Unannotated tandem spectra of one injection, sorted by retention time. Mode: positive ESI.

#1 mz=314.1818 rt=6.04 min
131.0484|100,103.0533|37,161.0598|22,138.0896|22,132.0529|10,135.0455|7,201.0922|5,171.0796|4,211.0780|3,161.1370|3,141.1289|3,157.0669|3,202.0948|3,162.0598|3,218.8700|3,104.0581|3,112.0794|2,149.0133|2

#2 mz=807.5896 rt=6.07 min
415.2821|100,416.2858|26,433.2931|12,357.2795|7,417.2885|3,434.2953|3

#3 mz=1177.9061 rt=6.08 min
357.2790|100,358.2823|25,375.2893|16,785.5899|9,339.2682|6,786.5948|4,376.2929|4,359.2855|3

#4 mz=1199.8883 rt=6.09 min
415.2821|100,416.2858|24,807.5729|12,433.2930|12,808.5767|6,417.2874|3,434.2968|3

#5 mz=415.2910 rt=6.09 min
357.2803|100,413.2686|70,147.1147|59,215.1814|40,221.1530|40,135.1171|35,161.1325|35,201.1615|35,275.1987|34,149.1336|29,413.2361|29,358.2825|27,175.1468|27,261.1909|26,133.0986|25,187.1497|24,203.1814|24,247.1675|24

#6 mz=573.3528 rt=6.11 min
202.0839|100,315.1675|78,327.1672|42,148.0724|20,146.0563|14,281.1613|13,316.1720|10,328.1704|9,203.0847|8,283.1810|6,277.1732|5,449.2586|5,202.0459|3,184.0734|3,269.1675|3,448.2555|3,278.1809|3,149.0750|3

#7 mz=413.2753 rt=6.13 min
355.2631|100,337.2569|40,247.1690|39,119.0837|35,213.1621|35,161.1349|31,159.1147|30,259.1686|29,373.2700|29,177.1244|28,357.2746|26,411.2159|26,171.1164|24,133.1022|23,211.1465|23,231.1728|22,173.1320|22,187.1469|22

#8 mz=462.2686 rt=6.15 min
419.2149|100,299.2570|60,420.2199|27,300.2605|23,195.0030|20,120.9673|13,176.9931|10,401.2090|9,205.1247|7,419.1185|7,190.9665|6,462.2619|6,123.1215|6,165.0909|6,215.1809|5,251.0220|5,308.9428|5,262.2498|4

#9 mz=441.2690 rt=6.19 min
299.2585|100,155.0104|29,268.2618|23,300.2618|21,98.9829|12,269.2666|5,173.0190|3,109.0991|3

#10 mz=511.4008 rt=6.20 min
137.1073|100,475.3631|47,476.3720|27,339.2669|25,321.2533|22,457.3543|15,322.2511|14,138.1098|13,229.1597|11,297.2202|10,201.1688|10,215.1836|9,458.3646|9,297.2535|8,493.4006|8,340.2726|8,175.1471|8,173.1304|7

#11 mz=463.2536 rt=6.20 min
419.2167|100,299.2574|59,195.0011|40,420.2181|30,401.2080|19,300.2578|16,339.2490|14,151.0722|11,191.1065|9,445.3334|9,120.9648|8,446.3423|7,176.9941|7,251.0348|7,165.0992|6,249.1113|5,189.1256|5,326.9514|5

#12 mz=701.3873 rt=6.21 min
539.3187|100,393.2591|40,540.3228|36,365.1046|17,421.1303|15,644.0112|11,539.2413|11,347.0896|10,359.6688|9,359.1700|8,394.2698|7,299.2580|6,160.1180|5,422.1314|5,229.1523|5

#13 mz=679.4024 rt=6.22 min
263.2364|100,245.2260|55,337.2744|51,264.2393|18,338.2792|13,109.1003|12,175.1466|11,95.0852|10,161.1311|10,149.1325|9,246.2311|9,135.1154|9,137.1320|7,151.1479|7,163.1457|7,189.1650|6,123.1160|6,107.0850|5

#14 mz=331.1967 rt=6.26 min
215.1073|100,225.1269|35,285.1841|31,267.1739|28,243.1407|25,216.1093|16,286.1890|13,191.1037|12,197.0959|12,149.0600|11,169.1000|11,229.1225|10,217.1230|9,268.1750|9,169.0625|9,203.1055|9,199.1140|8,173.0591|8

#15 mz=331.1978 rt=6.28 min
215.1060|100,285.1851|41,267.1735|33,191.1061|26,225.1272|25,243.1378|24,197.0951|20,229.1228|18,173.0602|17,216.1083|14,217.1214|10,205.1203|10,187.0744|9,183.0789|9,203.1042|9,149.0590|8,286.1869|7,226.1310|7

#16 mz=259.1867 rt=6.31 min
215.1169|100,190.9634|78,229.1336|48,230.1401|40,172.9546|32,228.9789|26,243.1494|25,134.0962|24,200.0928|19,136.9300|19,187.1258|16,188.1036|15,228.1240|14,216.1318|13,122.0932|13,214.1096|13,118.9195|12,198.1288|11

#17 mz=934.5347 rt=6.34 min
187.1075|100,484.2198|85,371.1367|60,597.3038|48,456.2242|28,299.2587|21,485.2218|21,372.1410|19,343.1457|19,274.0872|16,737.3712|16,209.0911|15,462.2626|14,598.3043|13,129.1008|12,171.1116|11,143.1167|11,440.2746|10

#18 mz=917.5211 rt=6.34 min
337.2737|100,299.2577|64,440.2814|33,795.3937|31,338.2751|25,478.2877|13,813.3993|12,441.2784|12,422.2600|12,300.2600|10,435.1774|10,856.4363|10,571.1700|9,796.4042|8,874.4685|8,558.1859|8,216.0703|7,619.2357|6

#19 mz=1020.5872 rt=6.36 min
299.2566|100,440.2775|85,300.2620|21,422.2636|21,441.2771|19,216.0629|15,379.2179|11,337.2776|9,423.2621|8,356.2882|6,268.2668|6,263.2416|6,299.2150|6,198.0501|4,173.0815|4,293.1443|4,271.1841|4

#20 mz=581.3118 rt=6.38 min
263.2365|100,245.2273|72,337.2731|38,264.2406|22,95.0844|21,109.0997|21,161.1314|18,175.1475|18,149.1323|17,123.1164|16,163.1480|15,133.1011|12,246.2288|12,151.1479|10,137.1309|10,165.1630|10,338.2769|8,189.1638|8

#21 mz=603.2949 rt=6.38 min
377.2665|100,378.2682|15,249.0049|12,341.0502|7,230.9957|6,377.1987|4,419.2747|4,149.0217|4,505.3122|4,214.0444|3,115.0338|3,212.9865|3,420.2733|3,253.1195|2,414.2667|2,561.3565|2,379.2856|2,585.2733|2

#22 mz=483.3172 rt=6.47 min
333.2395|100,334.2424|44,151.0734|43,191.1036|25,147.1162|17,119.0837|16,197.1878|14,199.1103|13,379.2085|12

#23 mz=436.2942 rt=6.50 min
264.2675|100,282.2766|24,265.2724|18,362.2441|10,283.2801|9,201.1624|9,109.0990|8,121.0988|7,137.1268|6,95.0839|6,98.0915|5,98.9775|5,110.0977|5,155.0138|4,149.1317|4,337.2081|4,159.1199|4,418.2734|4

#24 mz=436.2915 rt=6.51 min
264.2680|100,282.2804|29,265.2722|21,95.0845|19,155.0102|19,283.2814|15,98.9842|11,362.2428|9,109.0991|9,367.1763|8,189.1664|6,121.1014|6,147.1166|5,213.1626|5,418.2700|5,96.0796|5,136.1167|5,182.1918|4

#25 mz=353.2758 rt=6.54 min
261.2217|100,109.1002|76,95.0851|71,131.0840|68,107.0839|66,121.1004|60,149.1320|52,93.0689|46,133.0999|45,159.1171|40,135.1157|39,119.0838|36,173.1315|36,145.1002|35,243.2105|31,161.1298|31,147.1156|28,187.1473|28

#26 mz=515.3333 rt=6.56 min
261.2207|100,135.1156|25,121.0999|23,149.1315|23,163.1461|20,243.2126|18,145.1000|18,335.2567|18,173.1319|18,109.0993|17,107.0837|17,159.1174|16,133.1000|16,262.2242|15,131.0846|15,161.1315|14,95.0851|14,187.1464|14

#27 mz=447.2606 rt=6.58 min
335.2558|100,113.0008|63,161.1290|24,261.2195|24,135.1179|22,93.0688|21,121.1018|21,109.0991|20,145.0974|20,149.1272|18,95.0853|15,169.0265|15,187.1467|13,142.1246|11,336.2632|11,123.1161|10,107.0835|9,201.1661|9

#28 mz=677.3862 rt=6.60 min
515.3200|100,516.3226|33,365.1049|12,517.3199|8,347.1674|7,421.1288|6,347.0995|6,266.1437|5,674.3873|5,335.2522|4,185.0728|4,275.1481|4,159.0743|4,675.3582|4

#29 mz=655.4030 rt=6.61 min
313.2734|100,239.2368|62,314.2761|18,240.2404|13,257.2469|12,331.2846|8,221.2249|6,109.0998|4,163.0573|4,95.0840|4,123.1164|3,145.0508|3,275.2582|3,137.1323|3,315.2819|3,165.1649|2,622.0288|2

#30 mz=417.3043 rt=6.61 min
145.0591|100,237.2218|65,106.0486|59,266.2461|39,116.0329|19,219.2107|16,163.0707|14,135.1163|11,149.1307|10,238.2246|10,381.2743|9,121.0994|9,255.2066|9,273.2222|8,146.0655|7,95.0854|7,105.0674|6,125.0354|5

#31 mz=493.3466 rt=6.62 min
313.2729|100,239.2363|43,179.0695|18,314.2741|16,165.0918|14,240.2489|13,257.2478|13,109.1005|11,151.0738|9,95.0805|8,147.1152|8,165.0553|8,231.0304|8,491.2135|8,121.0629|7,213.1633|7,275.0809|7,289.2401|7

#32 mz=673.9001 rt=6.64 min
416.3528|100,515.3182|77,602.7964|59,255.2082|57,109.1039|55,133.0988|51,313.2674|49,145.0979|47,665.8704|43,99.1173|43,180.0984|43,239.2140|41,124.1128|40,313.2994|39,672.3812|38,389.1928|38,341.2665|37,184.0764|37

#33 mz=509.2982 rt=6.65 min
337.2743|100,155.0095|24,338.2775|20,98.9834|15,184.0747|10,173.0146|7,119.0845|7,105.0688|7,109.0994|7,263.2346|6,93.0696|6,147.1217|5,149.1346|5,101.0575|5,107.0840|5,148.1157|5,163.1502|5,129.0717|5

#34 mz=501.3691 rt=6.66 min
313.2768|100,104.1061|43,337.2699|38,314.2857|35,499.3381|32,95.0832|16,195.0059|15,326.2829|15,155.0070|14,198.9774|14,159.0970|13,255.2141|13,189.0854|12,483.3417|11,137.1283|11,416.3724|11,141.9973|10,156.0028|10

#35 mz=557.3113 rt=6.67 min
313.2729|100,239.2370|75,257.2473|19,314.2774|18,95.0845|11,240.2415|10,221.2255|6,109.1000|5,191.0009|5,137.1299|5,258.2517|4,165.0889|3,179.1790|3,411.3501|3,275.2601|2,165.1618|2,315.2836|2

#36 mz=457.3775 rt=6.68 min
155.0097|100,98.9818|29,221.1888|21,203.1777|20,133.1002|17,175.1501|16,147.1179|15,421.3471|12,161.1314|11,107.0866|11,215.1788|10,439.3621|10,217.1973|10,199.1504|9,145.0986|9,185.1313|8,173.0238|8,109.1007|7

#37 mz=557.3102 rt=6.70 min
313.2737|100,239.2366|61,314.2780|21,257.2472|16,95.0845|11,240.2414|10,109.0998|10,221.2255|6,123.1159|6,191.0006|4,137.1317|4,258.2498|3,315.2782|3,97.0998|3,109.0274|2,127.0377|2,275.2581|2

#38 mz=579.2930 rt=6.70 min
353.2664|100,354.2704|25,249.0049|13,230.9925|11,341.0502|7,115.0344|4,212.9834|4,481.3107|4,395.2709|3,445.2949|3,250.0076|2,355.2724|2

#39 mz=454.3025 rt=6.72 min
313.2736|100,314.2771|20,257.2469|11,239.2360|10,282.2774|7,95.0840|6,155.0085|6,123.1152|4,109.0980|3,98.9821|3,187.1676|3,175.1120|3,283.2812|3,135.1173|2,201.1615|2

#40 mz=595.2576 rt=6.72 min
595.2491|100,300.9898|55,282.9797|54,331.2149|27,201.0085|14,387.2390|13,264.9688|11,313.2054|11,369.2289|10,219.0175|10,302.9854|8,535.2269|7,375.0287|6,357.0109|6,260.9976|6,182.9958|6,162.9908|5,577.2341|5

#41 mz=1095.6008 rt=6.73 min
539.2885|100,540.2924|28,239.2369|26,313.2734|12,191.0002|8,541.2892|7,537.3028|5,240.2412|5,209.0108|5,257.2486|3,109.0287|2,314.2773|2

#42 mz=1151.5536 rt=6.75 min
595.2453|100,596.2494|25,613.2531|19,597.2453|9,614.2571|7,537.2983|4,155.0694|3,925.5143|3,601.2657|2,599.2422|2

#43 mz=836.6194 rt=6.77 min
253.1953|100,834.4758|71,595.2579|47,396.3372|40,114.0895|36,161.1333|32,819.6108|32,159.1117|31,211.1438|29,163.1449|28,151.1120|27,523.2626|27,171.1170|26,379.3008|26,243.1997|25,123.1129|24,109.1041|24,818.5904|24

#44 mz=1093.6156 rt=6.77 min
539.2881|100,537.3042|54,239.2364|27,538.3083|16,540.2905|15,313.2703|9,190.9996|6,240.2396|5,541.2886|4,209.0098|4,257.2562|3,111.0429|2,221.2300|2

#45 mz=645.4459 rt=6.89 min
203.0527|100,465.3715|36,466.3719|20,416.3536|13,204.0549|7,622.0151|5,417.3488|4,339.2156|3,623.0396|3,149.1283|2,205.0529|2,466.3178|2,201.1261|2,333.1976|2

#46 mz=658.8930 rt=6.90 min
416.3498|100,313.2732|89,239.2387|74,145.0499|49,161.1309|43,650.3789|42,587.8174|33,314.2745|33,587.3102|28,255.2081|26,135.1165|24,127.0407|23,479.1396|22,261.2210|19,311.0722|18,649.8809|17,124.1126|17,162.1405|16

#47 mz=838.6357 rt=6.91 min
255.2110|100,161.1337|36,820.6086|29,256.2130|24,114.0902|23,261.2170|15,121.1018|12,147.1148|12,695.4901|11,273.2179|11,821.6133|11,159.1176|10,423.2807|10,145.1006|9,95.0850|7,135.1136|7,257.2246|6,696.5052|6

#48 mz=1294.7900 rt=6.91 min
416.3524|100,398.3417|52,838.6181|47,255.2099|47,423.2688|35,273.2233|34,261.2238|27,417.3552|27,839.6334|24,114.0908|24,155.0688|23,405.2582|19,387.2550|18,256.2153|17,205.1070|17,145.0490|16,399.3477|16,243.2057|16

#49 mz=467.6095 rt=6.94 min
149.0950|100,189.1273|83,275.1538|28,150.0983|19,175.1117|19,203.1445|14,190.1269|13,176.1142|13,239.1350|10,109.1014|9,201.1310|7,411.3562|7,174.0991|6,257.1461|6,204.1488|6,293.1644|5,276.1508|5,161.0931|5

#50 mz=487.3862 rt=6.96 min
313.2736|100,314.2781|34,155.0104|16,165.0904|15,315.2839|11,204.9782|11,191.0310|9,275.1456|9,485.3443|8,316.2776|7,113.1300|7,189.1633|7,124.1151|7

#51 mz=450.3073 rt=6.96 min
313.2743|100,278.2814|30,282.2796|29,228.9830|13,239.2333|11,279.2934|9,296.2958|9,149.0974|8,151.0752|7,98.9841|6,109.1025|5,314.2785|5,190.9604|5,136.9302|4,189.1279|4,297.3045|4,133.1021|4,348.3289|4

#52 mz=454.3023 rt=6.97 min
313.2731|100,282.2788|20,314.2763|19,283.2809|4,155.0096|4,239.2368|3,315.2784|2,98.9829|2

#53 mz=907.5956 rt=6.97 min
313.2736|100,454.2926|75,436.2830|25,314.2766|21,455.2971|17,393.2397|9,437.2857|6,282.2788|6,216.0634|5,315.2816|3,456.2996|2

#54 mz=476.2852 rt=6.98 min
433.2322|100,313.2741|55,165.0905|28,195.0019|25,434.2388|23,449.1972|14,415.2205|12,308.9439|10,314.2773|9,228.9765|8,353.2656|6,190.9615|6,120.9635|5,326.9565|4,431.1858|4,149.0959|4,467.2086|4,270.9309|3

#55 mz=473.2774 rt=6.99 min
433.2335|100,313.2724|74,255.2092|40,449.1971|40,308.9433|35,195.0044|26,412.3224|25,190.9634|25,467.2096|20,228.9765|20,165.0914|18,364.9687|13,365.2812|12,394.3108|12,415.2182|11,161.1274|10,353.2683|9,246.9936|9

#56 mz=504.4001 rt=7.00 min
501.3569|100,104.1051|65,502.3553|54,132.1006|26,165.0913|10,215.0837|9,337.2738|7,104.0004|6,338.2749|6,339.2858|5,269.9810|4,170.9889|4,268.3039|3,204.0722|3,133.1051|3,173.1303|3,213.9597|3

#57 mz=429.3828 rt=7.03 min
149.0960|100,189.1276|53,161.1336|21,203.1411|13,150.0990|12,255.2114|12,174.1019|9,270.1907|8,395.2963|7,215.1816|7,145.0976|7,175.1128|7,107.0801|7,210.9273|7,273.2197|7,133.1010|6,185.1006|6,227.1443|6

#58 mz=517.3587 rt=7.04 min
515.3632|100,156.1384|89,286.0308|82,459.2540|71,145.0497|66,287.0289|44,333.1453|43,159.0815|42,184.0758|40,208.0933|37,321.1692|37,348.1201|35,333.1846|30,176.9912|29,283.1742|28,205.0798|28,317.1476|28,147.1112|28

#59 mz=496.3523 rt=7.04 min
184.0724|100,104.1051|13,333.2412|7,185.0743|7,124.9968|5,478.3335|4,86.0958|4,155.0099|4,165.0935|3,98.9855|3,313.2725|3,218.9959|2

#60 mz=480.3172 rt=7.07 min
165.0901|100,339.2885|74,166.0933|18,340.2902|16,95.0813|7,205.1188|7,184.0698|6,109.1008|6,149.0004|6,135.1152|5,161.0946|5,308.2930|5,179.1062|5,189.1246|4,149.1316|4,165.1627|4,341.2987|4,151.0759|4

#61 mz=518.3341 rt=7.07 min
459.2479|100,104.1058|26,146.9824|25,313.2735|22,460.2531|19,184.0726|9,515.3688|6,461.2594|4,176.9875|3,314.2777|3,415.2011|2,156.1371|2,516.3903|2,190.9568|2,331.2166|2,413.3334|2,516.3306|2,334.9658|2

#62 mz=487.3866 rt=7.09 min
313.2733|100,314.2768|29,155.0078|19,315.2763|9,98.9848|8,419.1685|7,95.0838|7,257.2505|7,239.2335|6,173.0224|6,156.0169|4,485.3098|4,123.1169|3,174.0215|3,314.2268|3,240.2371|3,109.0986|3,156.0494|3

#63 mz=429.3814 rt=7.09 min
149.0957|100,189.1276|72,203.1420|20,175.1124|20,150.0996|12,190.1310|11,177.0911|8,174.1026|6,427.2768|6,137.0583|5,151.0693|4,121.0993|3,161.1302|3,188.1200|3,211.1479|3,91.0554|3,204.1442|3,161.0984|3

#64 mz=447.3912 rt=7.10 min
189.1263|100,149.0950|91,203.1457|18,150.0989|13,175.1135|11,190.1316|10,174.1038|9,419.1789|7,204.1423|4,411.3615|4,107.0834|4,151.0775|4,268.0576|3,161.0925|3,109.0941|3,176.1121|3,163.1207|3,215.1344|3

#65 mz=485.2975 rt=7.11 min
313.2737|100,314.2771|21,155.0097|11,98.9826|7,173.0194|5,239.2325|3,95.0853|3,257.2460|3,109.0993|3,315.2831|3,419.1787|2,247.0590|2

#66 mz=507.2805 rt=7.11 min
195.0033|100,313.2706|83,176.9919|29,184.0745|17,269.0385|17,415.2185|16,314.2811|15,433.2353|7,505.3713|7,215.1811|6,123.1174|5,149.0970|5,111.0423|5,104.1055|5,440.1508|5,467.2036|4,489.2570|4,416.2171|4

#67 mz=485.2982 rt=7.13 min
313.2735|100,314.2771|20,155.0094|16,98.9818|7,173.0201|5,109.0990|4,239.2350|3,257.2509|3,315.2771|3,95.0843|2,419.1769|2

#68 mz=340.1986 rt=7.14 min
131.0488|100,112.0749|57,179.1288|28,138.0909|26,103.0537|23,161.0543|22,164.1041|19,340.1945|18,132.0503|11,178.1211|9,161.0352|8,135.0450|7,180.1338|6,261.1359|6,122.0901|6,84.0789|6,162.1254|6,213.0247|5

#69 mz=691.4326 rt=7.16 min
257.1506|100,357.2021|69,358.2049|17,258.1558|10,275.1611|9,123.0425|6,105.0686|4,217.1579|4,157.0981|3,540.0029|3,276.1633|3,477.9866|3,267.1568|2,235.1209|2,343.2472|2,650.9828|2,691.4241|2,324.1103|2

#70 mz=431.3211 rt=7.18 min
145.0600|100,106.0490|50,149.0966|48,280.2623|41,189.1272|33,116.0322|16,251.2360|16,395.2924|13,233.2317|11,298.2672|9,255.2074|9,121.0984|8,150.0974|8,224.2002|7,177.1611|7,326.2687|7,163.1500|7,234.2272|7

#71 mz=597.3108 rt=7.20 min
201.0542|100,286.1423|81,227.0687|40,312.1602|18,287.1469|17,169.0634|14,197.0591|13,199.0728|11,112.0752|10,135.0418|9,141.0690|9,228.0684|8,161.0631|6,202.0526|6,313.1645|5,173.0615|5,286.0968|4,143.0444|4

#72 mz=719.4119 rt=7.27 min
491.2618|100,469.2082|51,492.2635|35,307.2288|13,493.2686|12,121.1034|9,470.2100|8,308.2342|7,557.3483|7,285.0974|7,251.1282|6,203.0536|6,107.0864|6,233.1855|6,335.2277|6,252.1275|5,469.2825|5,127.0312|5

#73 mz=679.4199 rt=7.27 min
307.2255|100,211.1317|87,193.1220|53,517.3533|50,285.1008|30,212.1353|19,429.2162|17,661.3987|16,308.2325|16,518.3552|14,285.1711|13,147.1146|12,175.1127|11,215.1796|10,149.1334|10,679.4273|10,136.1166|9,121.1009|9

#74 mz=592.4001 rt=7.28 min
217.1290|100,199.1199|24,182.0915|13,320.1400|13,218.1320|12,200.1007|7,158.0812|6,157.0978|5,261.0935|5,367.2810|4,273.1468|3,286.1530|3,112.0895|3,93.0682|3,217.0403|3,175.1141|3,154.0971|3,274.1338|3

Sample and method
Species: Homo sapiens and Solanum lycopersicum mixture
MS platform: maXis
Preparation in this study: Extraction in 70/30 MeOH/water, Oasis HLB SPE, resuspension with amitriptyline internal standard. UHPLC on Kinetex C18 or C18 polar columns, Maxis II qTOF, positive mode, triplicate injections.
Serum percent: 0
Material: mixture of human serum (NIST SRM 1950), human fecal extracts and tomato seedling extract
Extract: 70/30 methanol/water, SPE Oasis HLB
Dataset: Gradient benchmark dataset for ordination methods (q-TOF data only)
